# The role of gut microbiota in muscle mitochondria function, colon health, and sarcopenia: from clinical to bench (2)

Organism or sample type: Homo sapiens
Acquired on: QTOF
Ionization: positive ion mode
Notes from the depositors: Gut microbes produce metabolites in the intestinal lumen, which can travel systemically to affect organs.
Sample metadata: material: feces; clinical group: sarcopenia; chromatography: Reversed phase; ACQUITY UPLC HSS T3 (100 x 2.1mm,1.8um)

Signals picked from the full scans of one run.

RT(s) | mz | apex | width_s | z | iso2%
299 | 237.148 | 5.3e2 | 56 | - | -
299 | 107.070 | 6.0e2 | 30 | - | -
301 | 293.136 | 5.1e2 | 15 | - | -
301 | 291.195 | 3.1e2 | 14 | - | -
301 | 239.126 | 2.6e2 | 4 | - | -
301 | 310.202 | 9.5e2 | 4 | - | -
301 | 235.131 | 6.1e2 | 41 | - | -
301 | 99.980 | 4.9e2 | 27 | - | -
301 | 80.948 | 2.7e2 | 2 | - | -
302 | 193.122 | 6.2e2 | 15 | - | -
302 | 261.101 | 3.7e2 | 26 | - | -
302 | 356.280 | 3.5e2 | 2 | - | -
302 | 256.190 | 3.2e2 | 2 | - | -
303 | 511.283 | 4.6e2 | 5 | - | -
303 | 331.166 | 3.9e2 | 2 | - | -
303 | 277.141 | 3.7e2 | 14 | - | -
303 | 221.116 | 3.5e2 | 22 | - | -
304 | 199.133 | 2.9e2 | 2 | - | -
304 | 333.181 | 1.1e3 | 3 | - | -
304 | 186.118 | 5.0e2 | 30 | - | -
305 | 651.336 | 7.8e2 | 4 | 1 | -
305 | 265.141 | 5.7e2 | 32 | - | -
305 | 387.189 | 5.0e2 | 2 | - | -
305 | 240.987 | 3.7e2 | 15 | - | -
305 | 253.180 | 2.8e2 | 3 | - | -
306 | 381.310 | 5.2e2 | 3 | - | -
306 | 95.085 | 3.8e2 | 13 | - | -
306 | 337.162 | 3.5e2 | 13 | - | -
306 | 99.044 | 3.4e2 | 17 | - | -
307 | 180.978 | 1.4e3 | 31 | - | -
307 | 104.993 | 5.3e2 | 29 | - | -
307 | 698.352 | 4.1e2 | 3 | - | -
307 | 130.159 | 3.5e2 | 21 | - | -
307 | 300.217 | 2.7e2 | 11 | - | -
308 | 577.202 | 8.9e2 | 3 | 1 | -
308 | 345.051 | 6.4e2 | 2 | - | -
308 | 635.164 | 6.2e2 | 2 | - | -
308 | 70.056 | 3.7e2 | 2 | - | -
309 | 162.031 | 1.5e3 | 4 | - | -
309 | 114.064 | 9.9e2 | 3 | - | -
309 | 98.070 | 9.8e2 | 4 | - | -
309 | 242.129 | 6.4e2 | 3 | - | -
309 | 146.071 | 4.3e2 | 2 | - | -
309 | 349.176 | 1.1e3 | 4 | - | -
309 | 349.198 | 6.4e2 | 53 | - | -
309 | 428.173 | 4.6e2 | 4 | - | -
309 | 356.242 | 3.8e2 | 3 | - | -
309 | 383.182 | 3.4e2 | 2 | - | -
310 | 413.287 | 6.1e2 | 3 | - | -
310 | 605.331 | 5.7e2 | 5 | - | -
310 | 331.165 | 3.7e2 | 2 | - | -
311 | 338.967 | 5.9e2 | 25 | - | -
311 | 262.981 | 5.3e2 | 29 | - | -
311 | 193.122 | 4.1e2 | 5 | - | -
311 | 351.178 | 3.7e2 | 2 | - | -
311 | 363.177 | 2.9e2 | 13 | - | -
311 | 345.096 | 5.2e2 | 3 | - | -
311 | 242.176 | 3.2e2 | 2 | - | -
311 | 99.044 | 3.1e2 | 4 | - | -
312 | 225.148 | 7.1e2 | 20 | - | -
312 | 387.189 | 7.3e2 | 3 | - | -
313 | 333.181 | 1.4e3 | 3 | - | -
313 | 107.967 | 3.7e2 | 16 | - | -
313 | 345.145 | 3.2e2 | 5 | - | -
313 | 355.167 | 3.2e2 | 2 | - | -
313 | 269.174 | 3.2e2 | 4 | - | -
313 | 281.174 | 5.2e2 | 49 | - | -
313 | 383.203 | 4.8e2 | 20 | - | -
313 | 113.060 | 4.1e2 | 42 | - | -
313 | 297.168 | 3.9e2 | 25 | - | -
313 | 95.049 | 3.4e2 | 4 | - | -
313 | 352.331 | 3.4e2 | 2 | - | -
314 | 835.530 | 8.4e2 | 2 | - | -
314 | 251.163 | 5.3e2 | 54 | - | -
314 | 389.267 | 4.9e2 | 3 | - | -
314 | 347.182 | 4.6e2 | 50 | - | -
314 | 127.075 | 3.8e2 | 43 | - | -
314 | 233.154 | 3.7e2 | 9 | - | -
314 | 313.160 | 3.0e2 | 3 | - | -
314 | 253.142 | 5.4e2 | 53 | - | -
314 | 409.256 | 3.8e2 | 4 | - | -
315 | 706.358 | 1.2e3 | 4 | 1 | -
315 | 211.169 | 6.0e2 | 17 | - | -
315 | 339.178 | 2.8e2 | 3 | - | -
315 | 207.138 | 2.6e2 | 4 | - | -
315 | 445.234 | 1.2e3 | 2 | - | -
315 | 319.165 | 9.3e2 | 5 | - | -
315 | 837.544 | 4.5e2 | 2 | - | -
316 | 341.148 | 4.7e2 | 2 | - | -
316 | 608.314 | 2.6e2 | 4 | - | -
316 | 391.284 | 7.9e2 | 3 | - | -
317 | 661.319 | 4.3e2 | 2 | - | -
317 | 183.139 | 3.0e2 | 5 | - | -
317 | 855.527 | 3.7e2 | 2 | - | -
318 | 267.157 | 6.1e2 | 27 | - | -
318 | 314.232 | 4.8e2 | 5 | - | -
318 | 95.085 | 6.5e2 | 18 | - | -
318 | 428.173 | 4.2e2 | 3 | - | -
318 | 81.033 | 2.8e2 | 7 | - | -
319 | 377.280 | 8.1e2 | 4 | - | -
319 | 500.238 | 4.8e2 | 4 | - | -
319 | 167.038 | 3.8e2 | 2 | - | -
319 | 317.248 | 3.6e2 | 2 | - | -
319 | 397.183 | 3.0e2 | 2 | - | -
319 | 200.164 | 7.4e2 | 12 | - | -
319 | 283.190 | 4.8e2 | 33 | - | -
319 | 249.041 | 4.6e2 | 2 | - | -
319 | 221.116 | 2.9e2 | 2 | - | -
320 | 317.149 | 4.8e2 | 6 | - | -
320 | 309.205 | 7.8e2 | 54 | - | -
320 | 207.138 | 3.6e2 | 11 | - | -
321 | 402.284 | 1.4e3 | 4 | - | -
321 | 360.237 | 5.3e2 | 41 | - | -
321 | 222.147 | 4.6e2 | 10 | - | -
321 | 186.118 | 3.9e2 | 10 | - | -
321 | 207.159 | 3.6e2 | 5 | - | -
322 | 101.950 | 1.6e3 | 25 | - | -
322 | 107.967 | 3.7e2 | 9 | - | -
322 | 342.227 | 5.2e2 | 52 | - | -
322 | 102.969 | 3.1e2 | 8 | - | -
323 | 104.993 | 5.8e2 | 11 | - | -
323 | 82.998 | 3.3e2 | 14 | - | -
324 | 276.159 | 6.9e2 | 3 | - | -
324 | 489.298 | 4.2e2 | 7 | - | -
324 | 99.980 | 3.5e2 | 7 | - | -
324 | 193.121 | 3.4e2 | 10 | - | -
324 | 142.976 | 7.4e2 | 12 | - | -
324 | 216.196 | 6.2e2 | 3 | - | -
324 | 321.168 | 4.7e2 | 44 | - | -
324 | 130.159 | 3.9e2 | 28 | - | -
325 | 307.189 | 7.3e2 | 33 | - | -
325 | 513.298 | 6.6e2 | 5 | - | -
325 | 309.167 | 3.6e2 | 38 | - | -
325 | 95.050 | 3.2e2 | 5 | - | -
325 | 213.149 | 6.3e2 | 32 | - | -
325 | 107.070 | 4.9e2 | 25 | - | -
325 | 269.174 | 3.3e2 | 15 | - | -
325 | 529.889 | 2.6e2 | 6 | - | -
325 | 311.126 | 2.6e2 | 5 | - | -
326 | 367.209 | 5.5e2 | 44 | - | -
326 | 261.101 | 3.3e2 | 6 | - | -
326 | 267.195 | 7.7e2 | 43 | - | -
326 | 358.259 | 6.7e2 | 3 | - | -
326 | 255.159 | 4.3e2 | 50 | - | -
326 | 207.158 | 2.9e2 | 3 | - | -
327 | 187.064 | 3.8e2 | 20 | - | -
327 | 337.161 | 2.8e2 | 5 | - | -
328 | 456.331 | 4.9e2 | 2 | - | -
328 | 306.242 | 8.6e2 | 3 | - | -
329 | 290.196 | 6.7e2 | 16 | - | -
329 | 334.294 | 5.3e2 | 3 | - | -
330 | 920.507 | 1.3e3 | 2 | - | -
330 | 445.235 | 1.2e3 | 3 | - | -
330 | 353.247 | 9.8e2 | 3 | - | -
330 | 371.257 | 9.6e2 | 3 | - | -
330 | 851.503 | 6.8e2 | 2 | - | -
331 | 607.311 | 7.8e2 | 5 | 1 | -
331 | 375.106 | 5.2e2 | 3 | - | -
331 | 418.212 | 4.2e2 | 7 | - | -
331 | 272.128 | 1.0e3 | 4 | - | -
331 | 319.164 | 5.0e2 | 19 | - | -
331 | 609.325 | 4.4e2 | 2 | - | -
332 | 378.248 | 4.0e2 | 30 | - | -
333 | 395.290 | 1.3e3 | 4 | - | -
333 | 325.199 | 4.9e2 | 44 | - | -
333 | 186.119 | 3.7e2 | 11 | - | -
334 | 265.141 | 3.6e2 | 11 | - | -
334 | 377.170 | 3.0e2 | 4 | - | -
335 | 317.150 | 8.5e2 | 4 | - | -
335 | 349.175 | 7.6e2 | 7 | - | -
335 | 395.197 | 5.7e2 | 4 | - | -
335 | 211.133 | 5.3e2 | 11 | - | -
335 | 300.217 | 4.8e2 | 26 | - | -
335 | 379.295 | 9.6e2 | 3 | - | -
335 | 371.157 | 5.5e2 | 5 | - | -
335 | 351.214 | 4.8e2 | 23 | - | -
335 | 251.124 | 3.2e2 | 4 | - | -
336 | 265.179 | 8.8e2 | 26 | - | -
336 | 241.104 | 5.1e2 | 4 | - | -
336 | 229.142 | 4.7e2 | 10 | - | -
336 | 107.967 | 3.9e2 | 6 | - | -
336 | 207.159 | 3.7e2 | 7 | - | -
336 | 81.070 | 5.7e2 | 35 | - | -
336 | 211.169 | 3.0e2 | 4 | - | -
336 | 293.172 | 2.8e2 | 9 | - | -
337 | 365.193 | 6.4e2 | 42 | - | -
337 | 318.228 | 4.8e2 | 25 | - | -
337 | 500.239 | 4.6e2 | 2 | - | -
337 | 95.049 | 3.6e2 | 4 | - | -
337 | 269.174 | 3.2e2 | 3 | - | -
337 | 227.126 | 7.8e2 | 13 | - | -
337 | 262.981 | 6.3e2 | 12 | - | -
338 | 323.183 | 8.6e2 | 37 | - | -
338 | 87.044 | 7.9e2 | 24 | - | -
338 | 279.157 | 6.7e2 | 13 | - | -
338 | 418.212 | 4.4e2 | 8 | - | -
338 | 240.987 | 3.7e2 | 11 | - | -
338 | 247.169 | 3.5e2 | 12 | - | -
338 | 293.211 | 2.9e2 | 5 | - | -
338 | 130.024 | 1.0e3 | 3 | - | -
338 | 369.224 | 7.1e2 | 3 | - | -
338 | 227.164 | 7.0e2 | 33 | - | -
338 | 82.998 | 4.6e2 | 6 | - | -
338 | 93.058 | 3.7e2 | 3 | - | -
338 | 261.101 | 3.5e2 | 7 | - | -
339 | 338.967 | 7.3e2 | 12 | - | -
339 | 305.172 | 6.7e2 | 28 | - | -
339 | 111.000 | 6.2e2 | 4 | - | -
339 | 295.226 | 5.3e2 | 12 | - | -
339 | 529.889 | 3.1e2 | 8 | - | -
340 | 180.978 | 1.5e3 | 13 | - | -
340 | 239.164 | 6.5e2 | 27 | - | -
340 | 209.154 | 7.5e2 | 32 | - | -
340 | 249.146 | 7.1e2 | 27 | - | -
340 | 335.219 | 3.2e2 | 7 | - | -
340 | 99.980 | 3.2e2 | 9 | - | -
341 | 207.138 | 5.0e2 | 8 | - | -
341 | 339.178 | 3.1e2 | 11 | - | -
342 | 365.171 | 1.1e3 | 3 | - | -
343 | 361.285 | 8.2e2 | 3 | - | -
343 | 335.160 | 6.3e2 | 2 | - | -
343 | 225.184 | 4.0e2 | 12 | - | -
343 | 621.326 | 3.7e2 | 5 | - | -
344 | 540.273 | 1.5e3 | 3 | - | -
344 | 383.327 | 1.1e3 | 3 | - | -
344 | 857.538 | 1.0e3 | 4 | - | -
344 | 491.312 | 4.3e2 | 3 | - | -
344 | 342.300 | 4.1e2 | 5 | - | -
345 | 781.558 | 8.2e2 | 4 | 1 | -
345 | 836.553 | 6.7e2 | 3 | 2 | -
345 | 632.411 | 5.1e2 | 3 | - | -
346 | 515.312 | 3.8e2 | 4 | - | -
346 | 365.170 | 2.9e2 | 2 | - | -
347 | 445.234 | 1.4e3 | 2 | - | -
347 | 924.538 | 7.8e2 | 2 | - | -
347 | 815.563 | 7.8e2 | 2 | - | -
348 | 409.256 | 6.3e2 | 6 | - | -
348 | 209.154 | 7.8e2 | 24 | - | -
348 | 371.257 | 5.9e2 | 3 | - | -
348 | 319.164 | 3.2e2 | 4 | - | -
348 | 622.327 | 2.7e2 | 2 | - | -
349 | 279.157 | 5.0e2 | 22 | - | -
349 | 187.064 | 3.0e2 | 3 | - | -
349 | 835.530 | 7.9e2 | 3 | - | -
349 | 321.168 | 5.3e2 | 4 | - | -
349 | 237.148 | 2.8e2 | 5 | - | -
350 | 256.964 | 1.5e3 | 29 | - | -
350 | 227.164 | 7.2e2 | 18 | - | -
350 | 621.326 | 6.6e2 | 6 | - | -
350 | 267.196 | 4.9e2 | 26 | - | -
350 | 221.153 | 4.5e2 | 2 | - | -
350 | 207.137 | 3.0e2 | 6 | - | -
350 | 451.266 | 1.3e3 | 4 | 1 | -
350 | 323.183 | 7.3e2 | 31 | - | -
350 | 249.146 | 6.4e2 | 23 | - | -
350 | 318.228 | 5.5e2 | 27 | - | -
350 | 400.356 | 4.6e2 | 3 | - | -
350 | 382.154 | 4.3e2 | 2 | - | -
350 | 300.217 | 4.2e2 | 26 | - | -
351 | 621.291 | 4.6e2 | 6 | - | -
351 | 378.248 | 3.9e2 | 18 | - | -
351 | 247.168 | 3.7e2 | 6 | - | -
351 | 342.227 | 3.6e2 | 27 | - | -
351 | 383.204 | 2.8e2 | 3 | - | -
351 | 265.179 | 9.3e2 | 24 | - | -
351 | 421.378 | 7.8e2 | 5 | - | -
351 | 428.300 | 6.7e2 | 4 | - | -
351 | 360.237 | 5.2e2 | 30 | - | -
352 | 267.157 | 4.5e2 | 19 | - | -
352 | 251.163 | 3.2e2 | 14 | - | -
352 | 339.178 | 2.4e2 | 6 | - | -
352 | 389.269 | 1.5e3 | 3 | 1 | -
352 | 239.164 | 5.2e2 | 24 | - | -
352 | 155.107 | 4.2e2 | 6 | - | -
352 | 836.533 | 4.0e2 | 5 | - | -
352 | 455.297 | 3.8e2 | 2 | - | -
352 | 127.075 | 3.4e2 | 4 | - | -
353 | 277.216 | 3.6e2 | 4 | - | -
353 | 130.159 | 3.0e2 | 9 | - | -
353 | 295.227 | 1.2e3 | 29 | - | -
353 | 369.201 | 4.5e2 | 5 | - | -
354 | 195.137 | 8.7e2 | 6 | - | -
354 | 213.148 | 8.5e2 | 5 | - | -
354 | 81.070 | 5.2e2 | 24 | - | -
355 | 309.205 | 7.0e2 | 32 | - | -
355 | 281.173 | 4.8e2 | 26 | - | -
355 | 459.252 | 4.5e2 | 2 | - | -
355 | 253.180 | 3.1e2 | 3 | - | -
356 | 553.293 | 1.5e3 | 4 | 1 | -
356 | 629.292 | 1.3e3 | 3 | 1 | -
356 | 427.246 | 7.2e2 | 3 | - | -
356 | 405.263 | 7.2e2 | 3 | - | -
356 | 605.295 | 5.0e2 | 5 | - | -
356 | 627.277 | 4.5e2 | 2 | - | -
356 | 255.113 | 3.4e2 | 5 | - | -
356 | 109.101 | 3.3e2 | 6 | - | -
356 | 383.203 | 2.8e2 | 3 | - | -
357 | 483.240 | 9.8e2 | 3 | - | -
357 | 107.070 | 3.0e2 | 10 | - | -
357 | 321.168 | 2.6e2 | 4 | - | -
358 | 107.967 | 3.5e2 | 10 | - | -
358 | 186.119 | 3.1e2 | 8 | - | -
358 | 247.168 | 4.2e2 | 9 | - | -
358 | 225.184 | 3.5e2 | 20 | - | -
359 | 229.141 | 3.3e2 | 5 | - | -
359 | 82.998 | 3.1e2 | 5 | - | -
359 | 336.234 | 2.9e2 | 3 | - | -
359 | 305.172 | 8.4e2 | 18 | - | -
359 | 95.085 | 4.9e2 | 24 | - | -
360 | 307.189 | 5.6e2 | 27 | - | -
360 | 353.147 | 4.0e2 | 2 | - | -
360 | 340.248 | 1.4e3 | 3 | - | -
360 | 262.981 | 6.4e2 | 17 | - | -
360 | 325.199 | 4.1e2 | 24 | - | -
361 | 283.190 | 5.5e2 | 27 | - | -
361 | 341.193 | 3.3e2 | 12 | - | -
361 | 124.024 | 8.5e2 | 22 | - | -
361 | 506.347 | 7.3e2 | 4 | - | -
361 | 466.315 | 6.4e2 | 3 | - | -
361 | 273.123 | 5.8e2 | 3 | - | -
362 | 253.180 | 3.3e2 | 12 | - | -
362 | 346.257 | 2.8e2 | 5 | - | -
363 | 163.133 | 7.8e2 | 30 | - | -
363 | 397.227 | 7.4e2 | 3 | - | -
363 | 104.993 | 5.2e2 | 30 | - | -
363 | 398.231 | 4.3e2 | 2 | - | -
363 | 359.160 | 4.2e2 | 2 | - | -
363 | 365.193 | 5.5e2 | 31 | - | -
364 | 363.190 | 8.5e2 | 3 | - | -
364 | 272.128 | 4.0e2 | 2 | - | -
364 | 351.214 | 5.6e2 | 29 | - | -
364 | 367.209 | 4.5e2 | 20 | - | -
364 | 293.173 | 3.4e2 | 9 | - | -
365 | 381.311 | 9.7e2 | 7 | - | -
365 | 347.182 | 4.2e2 | 21 | - | -
365 | 333.203 | 4.2e2 | 9 | - | -
365 | 240.987 | 3.1e2 | 2 | - | -
365 | 349.198 | 5.5e2 | 30 | - | -
365 | 251.163 | 2.5e2 | 2 | - | -
366 | 455.257 | 8.5e2 | 3 | - | -
366 | 448.326 | 1.2e3 | 4 | 1 | -
366 | 235.169 | 5.0e2 | 6 | - | -
367 | 225.148 | 2.9e2 | 6 | - | -
367 | 158.997 | 5.0e2 | 29 | - | -
367 | 359.160 | 4.9e2 | 3 | - | -
368 | 180.978 | 1.5e3 | 25 | - | -
368 | 338.967 | 5.8e2 | 16 | - | -
368 | 107.070 | 3.4e2 | 3 | - | -
368 | 353.230 | 3.0e2 | 5 | - | -
368 | 142.976 | 6.8e2 | 29 | - | -
369 | 459.252 | 1.3e3 | 3 | 1 | -
369 | 363.190 | 8.3e2 | 3 | - | -
369 | 335.219 | 7.0e2 | 23 | - | -
369 | 263.162 | 4.8e2 | 17 | - | -
369 | 247.169 | 3.8e2 | 3 | - | -
369 | 431.257 | 3.8e2 | 3 | - | -
369 | 229.142 | 2.9e2 | 7 | - | -
369 | 157.018 | 8.2e2 | 65 | - | -
370 | 714.303 | 1.1e3 | 6 | 1 | 37
370 | 621.326 | 6.2e2 | 12 | - | -
370 | 298.144 | 6.0e2 | 2 | - | -
370 | 223.169 | 5.9e2 | 25 | - | -
370 | 241.179 | 5.1e2 | 24 | - | -
370 | 426.320 | 4.5e2 | 2 | - | -
370 | 300.159 | 7.8e2 | 3 | - | -
370 | 247.086 | 6.7e2 | 3 | - | -
371 | 817.580 | 1.6e3 | 2 | 1 | -
371 | 373.273 | 1.5e3 | 3 | 1 | -
371 | 355.263 | 4.9e2 | 2 | - | -
371 | 367.208 | 2.8e2 | 5 | - | -
372 | 430.316 | 7.4e2 | 9 | - | -
372 | 302.159 | 6.0e2 | 8 | - | -
373 | 145.123 | 6.6e2 | 5 | - | -
373 | 385.114 | 3.9e2 | 3 | - | -
373 | 222.170 | 9.9e2 | 6 | - | -
373 | 89.060 | 7.5e2 | 8 | - | -
373 | 529.889 | 3.4e2 | 20 | - | -
374 | 287.134 | 3.9e2 | 3 | - | -
375 | 517.313 | 2.7e2 | 3 | - | -
376 | 455.257 | 3.4e2 | 4 | - | -
376 | 250.112 | 1.0e3 | 2 | - | -
376 | 311.221 | 4.4e2 | 27 | - | -
376 | 253.180 | 2.8e2 | 3 | - | -
378 | 342.264 | 3.2e2 | 8 | - | -
379 | 893.488 | 7.4e2 | 3 | - | -
379 | 920.508 | 1.2e3 | 4 | 1 | -
379 | 445.233 | 6.7e2 | 4 | - | -
379 | 795.538 | 4.9e2 | 2 | - | -
379 | 666.529 | 3.8e2 | 3 | - | -
381 | 555.309 | 7.6e2 | 5 | - | -
382 | 531.309 | 3.8e2 | 5 | - | -
382 | 338.967 | 3.9e2 | 7 | - | -
383 | 230.248 | 1.5e3 | 4 | - | -
383 | 485.267 | 9.1e2 | 4 | - | -
383 | 260.259 | 8.0e2 | 6 | - | -
383 | 104.993 | 4.4e2 | 7 | - | -
383 | 253.181 | 2.7e2 | 4 | - | -
383 | 365.193 | 2.7e2 | 4 | - | -
384 | 262.981 | 3.8e2 | 6 | - | -
384 | 243.098 | 3.3e2 | 6 | - | -
